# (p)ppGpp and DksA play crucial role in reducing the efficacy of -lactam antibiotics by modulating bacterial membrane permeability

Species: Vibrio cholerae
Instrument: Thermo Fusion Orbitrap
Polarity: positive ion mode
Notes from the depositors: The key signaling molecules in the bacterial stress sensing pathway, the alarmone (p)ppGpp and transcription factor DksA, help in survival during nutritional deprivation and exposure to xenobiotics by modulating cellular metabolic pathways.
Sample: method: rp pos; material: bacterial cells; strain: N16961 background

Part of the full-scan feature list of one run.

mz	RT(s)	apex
158.1257	162	4.5e3
115.1118	164	3.2e4
136.9532	164	2.4e4
157.1587	164	2.1e4
183.1744	164	1.7e4
149.0449	164	1.4e4
246.1449	164	1.4e4
135.9454	164	1.3e4
143.1180	164	7.5e3
225.1830	164	6.9e3
394.3470	164	4.5e3
173.0806	164	4.4e3
250.2013	164	4.4e3
88.0394	164	4.2e3
130.9653	166	3.3e4
143.1431	166	2.4e4
122.0682	166	1.1e4
375.1016	166	5.9e3
166.0944	166	5.7e3
272.2302	166	4.7e3
280.0968	166	4.6e3
136.0757	167	4.6e4
123.0442	167	1.4e4
145.0346	167	5.3e3
163.0390	167	4.5e3
281.0511	169	1.3e4
265.0853	169	8.7e3
237.1847	169	6.1e3
205.9875	169	5.3e3
124.1202	169	4.4e3
406.3528	171	8.8e3
139.0503	171	5.0e3
239.2370	173	9.5e3
154.0839	173	7.3e3
285.2425	173	5.0e3
267.2683	173	4.2e3
147.9657	173	4.0e3
133.1010	174	1.6e4
149.0961	174	8.9e3
291.0445	174	8.1e3
299.1004	174	6.7e3
305.2687	174	6.6e3
119.0703	174	6.0e3
323.0640	174	5.7e3
97.0077	174	5.3e3
251.2370	174	4.5e3
197.1161	174	3.7e3
219.1340	176	3.1e4
356.0692	176	1.2e4
165.1387	176	7.3e3
201.1121	176	5.3e3
95.0493	176	5.2e3
594.1581	176	4.8e3
164.1362	176	3.6e3
298.0820	178	2.7e4
229.2162	178	1.3e4
247.1289	178	8.2e3
96.0890	178	4.6e3
157.0471	180	1.9e4
249.1850	180	1.8e4
97.0649	180	1.8e4
260.1969	180	1.5e4
235.2461	180	1.1e4
219.0177	180	1.1e4
212.0778	180	8.6e3
163.1482	180	7.1e3
406.1457	180	4.1e3
281.0744	182	2.0e4
159.1380	182	1.4e4
141.0909	182	1.4e4
233.1496	182	1.4e4
131.0703	182	8.6e3
260.1605	182	8.2e3
195.9665	182	7.6e3
174.1278	182	6.8e3
193.1215	182	6.7e3
123.1169	183	3.4e4
74.0683	183	8.0e3
223.1603	183	6.1e3
237.1844	183	5.7e3
241.2526	183	5.3e3
173.0802	183	5.0e3
158.0029	183	4.7e3
183.1014	185	9.2e3
179.1066	185	6.0e3
115.0503	185	5.2e3
106.0042	185	4.3e3
635.1415	187	1.2e4
191.1795	187	5.3e3
383.1678	187	5.1e3
112.0758	187	4.4e3
313.2738	187	4.2e3
308.0812	189	4.3e4
406.3529	189	2.0e4
154.0839	189	1.8e4
392.3373	189	1.0e4
91.0391	189	9.8e3
421.3223	189	9.6e3
103.0391	189	7.5e3
159.0652	189	7.0e3
364.2697	189	6.8e3
286.2823	189	5.2e3
280.0968	189	4.6e3
141.0910	190	1.1e4
156.1383	190	8.9e3
128.1152	190	7.8e3
334.0431	190	5.2e3
243.1956	190	4.9e3
251.2006	190	4.8e3
225.1487	190	4.4e3
236.2090	190	4.0e3
223.0965	190	3.8e3
220.0639	192	3.7e4
183.1012	192	8.5e3
375.1876	192	6.4e3
297.2789	192	4.4e3
291.1187	194	1.8e4
362.1387	194	8.2e3
86.1047	194	5.9e3
130.1308	194	5.5e3
394.3470	194	5.1e3
197.1169	194	4.0e3
161.0122	196	1.4e4
227.9383	196	1.4e4
151.1482	196	9.1e3
468.1020	196	7.1e3
187.0965	196	7.0e3
165.1638	196	7.0e3
141.0659	196	6.6e3
128.1071	196	5.6e3
189.1121	196	5.0e3
151.0087	196	4.0e3
127.0503	198	2.9e4
191.9719	198	1.6e4
177.9923	198	1.6e4
278.1833	198	6.8e3
215.2006	198	6.8e3
302.1720	198	6.8e3
255.1955	198	6.4e3
119.0704	198	6.3e3
187.1693	198	5.8e3
173.0798	198	4.6e3
141.0547	198	4.0e3
138.0550	198	3.5e3
97.1013	199	2.4e4
96.0890	199	6.3e3
272.2302	199	5.3e3
241.2050	199	5.1e3
237.1844	199	5.1e3
280.0968	199	5.1e3
143.0339	199	5.0e3
253.1799	199	5.0e3
158.0812	199	4.9e3
267.2320	199	4.9e3
143.0816	199	4.7e3
169.0472	201	3.2e4
115.0390	201	8.3e3
248.9674	201	7.3e3
227.1642	201	5.8e3
375.1018	201	5.8e3
173.0796	201	4.8e3
179.1795	201	4.3e3
129.0547	203	2.7e4
99.1170	203	2.0e4
141.0910	203	1.8e4
306.0809	203	1.8e4
197.1900	203	1.1e4
166.9863	203	7.4e3
72.0890	203	5.5e3
83.0493	203	5.5e3
142.1672	203	5.1e3
81.0530	203	4.9e3
164.1363	203	4.5e3
175.1114	203	4.0e3
82.0734	205	1.5e4
245.9490	205	5.7e3
104.0707	205	4.4e3
181.0856	205	3.8e3
111.0234	206	1.9e4
276.1554	206	1.7e4
160.0969	206	6.6e3
243.2319	206	6.1e3
194.1621	206	5.5e3
136.1050	206	4.9e3
594.1584	206	4.9e3
112.0839	206	4.5e3
215.1390	208	3.4e4
259.0925	208	1.8e4
463.1309	208	1.7e4
185.1900	208	1.5e4
307.1905	208	7.6e3
255.1721	208	7.1e3
241.9540	208	7.0e3
179.1063	208	6.0e3
237.1851	208	5.1e3
163.0390	208	4.8e3
183.1015	210	1.2e4
152.0165	210	6.3e3
241.1799	210	5.5e3
90.0632	210	5.0e3
125.0710	210	4.8e3
164.9788	210	3.3e3
176.9845	212	9.5e3
143.9590	212	9.4e3
116.1071	212	9.0e3
225.1835	212	7.9e3
184.9856	212	5.5e3
122.9295	212	4.0e3
256.0792	213	1.1e4
177.0071	213	8.1e3
189.1122	213	6.8e3
520.1393	213	6.3e3
316.1333	213	5.2e3
276.1079	215	4.5e3
150.0060	215	4.0e3
314.0918	217	3.3e4
131.9505	217	6.7e3
256.1601	217	6.1e3
111.0554	217	3.9e3
260.1606	219	2.6e4
288.2031	219	1.1e4
666.2831	219	1.0e4
394.3471	219	5.8e3
130.1308	219	4.0e3
453.2142	221	2.1e4
680.1100	221	1.5e4
310.2071	221	7.8e3
81.0449	221	5.5e3
392.2879	221	5.0e3
180.1363	222	3.2e4
396.0804	222	2.5e4
72.0446	222	1.3e4
464.1432	222	1.3e4
164.9783	222	7.5e3
280.9936	222	6.2e3
203.1067	222	6.1e3
250.2014	222	5.6e3
218.1833	222	4.8e3
234.0972	224	4.8e4
111.0442	224	1.3e4
348.1595	224	8.0e3
242.2197	224	4.9e3
93.0128	224	4.9e3
179.1066	224	4.7e3
133.1013	226	1.8e4
299.2581	226	1.6e4
346.0548	226	1.1e4
115.0390	226	9.1e3
455.4073	226	8.2e3
229.1799	226	6.3e3
664.2309	228	2.5e4
323.0986	228	1.8e4
141.0910	228	1.6e4
253.2164	228	1.1e4
208.1777	228	7.4e3
276.1555	228	7.3e3
255.1955	228	6.8e3
259.2268	228	6.4e3
526.6411	229	3.8e4
174.1278	229	6.1e3
173.9848	229	6.1e3
297.2287	231	2.6e4
589.1727	231	2.0e4
368.0515	231	1.9e4
277.2650	231	9.1e3
211.1329	231	5.0e3
400.0314	233	4.3e4
385.0571	233	2.8e4
219.1339	233	2.7e4
402.1621	233	1.4e4
329.1569	235	3.8e4
133.9662	235	4.8e3
290.1711	236	3.5e4
120.9808	236	1.7e4
527.1427	236	1.5e4
361.1720	238	8.4e3
476.1879	238	7.0e3
180.1019	238	6.7e3
372.3190	240	1.3e4
147.0139	240	1.2e4
81.0530	240	5.1e3
148.9757	242	4.5e4
666.2830	242	4.2e4
880.1898	242	3.9e4
183.1015	242	1.1e4
165.1639	242	5.6e3
173.0809	242	5.4e3
248.9674	242	5.4e3
150.0060	242	5.3e3
131.9505	242	5.3e3
243.2320	242	5.1e3
150.1125	242	5.1e3
307.1124	242	4.9e3
392.2878	242	4.2e3
605.6758	244	2.0e4
276.1191	244	1.8e4
260.1606	244	1.6e4
902.1723	244	1.2e4
118.0500	244	1.1e4
198.0373	244	1.0e4
224.0779	244	6.8e3
241.9541	244	6.7e3
250.2013	244	5.7e3
136.0758	244	5.2e3
143.9969	244	4.5e3
228.1161	245	4.6e4
173.0785	245	2.3e4
316.1868	245	1.4e4
151.0965	245	1.2e4
255.1721	245	8.6e3
235.1541	245	7.8e3
280.9936	245	6.5e3
237.1851	245	5.7e3
241.2050	245	5.4e3
193.1223	245	5.2e3
100.1122	247	1.1e4
468.1018	247	9.2e3
480.1286	247	7.9e3
207.1591	247	6.2e3
176.0554	247	6.0e3
247.2269	247	5.7e3
95.0605	247	5.5e3
172.1413	247	4.9e3
664.2308	249	3.5e4
195.1232	249	3.3e4
737.3202	249	3.0e4
139.0754	249	3.0e4
165.0910	249	2.9e4
189.1234	249	2.3e4
141.0910	249	1.6e4
286.1762	249	1.2e4
128.0707	249	9.4e3
163.0390	249	6.8e3
205.1224	249	6.7e3
218.2196	249	6.4e3
256.1601	249	6.4e3
256.0792	249	5.7e3
141.0659	249	5.6e3
120.9809	251	1.4e4
149.1325	251	1.0e4
225.1851	251	7.1e3
222.1125	251	7.0e3
331.2845	251	6.0e3
189.1122	251	5.6e3
215.2006	251	5.2e3
237.1824	251	5.0e3
464.0815	252	2.9e4
442.3012	252	6.2e3
193.1201	252	6.0e3
139.0503	252	6.0e3
80.9480	252	5.8e3
134.9588	252	5.1e3
237.2213	254	1.3e4
455.4072	254	6.5e3
161.0961	254	6.3e3
478.1468	254	6.2e3
143.9591	254	5.5e3
227.0638	256	1.5e4
205.0819	256	1.1e4
378.1021	256	8.9e3
148.9758	258	3.7e4
375.2239	258	3.0e4
444.0670	258	1.3e4
351.0411	258	1.2e4
183.1015	258	1.2e4
187.0965	258	7.5e3
345.2133	260	4.6e4
208.1333	260	1.5e4
255.1956	260	5.2e3
635.6279	261	4.3e4
244.1115	261	4.2e4
627.6433	261	3.5e4
630.6515	261	2.9e4
620.6483	261	2.8e4
635.1244	261	2.3e4
638.6340	261	2.1e4
641.6418	261	1.3e4
646.6193	261	1.3e4
631.6394	261	8.4e3
430.0885	261	7.1e3
621.1500	261	6.5e3
357.2497	263	1.4e4
363.1399	263	7.8e3
158.0812	263	5.2e3
494.1441	265	3.9e4
320.0718	265	2.8e4
138.0550	265	2.3e4
192.1383	265	1.1e4
144.0656	267	2.9e4
215.1390	267	2.5e4
223.1693	267	8.8e3
171.1016	268	1.0e4
348.1766	270	2.8e4
212.0530	270	2.6e4
100.0758	270	2.2e4
120.9807	270	1.3e4
107.9669	270	7.7e3
389.2397	270	6.5e3
226.1591	270	4.8e3
127.0503	272	3.9e4
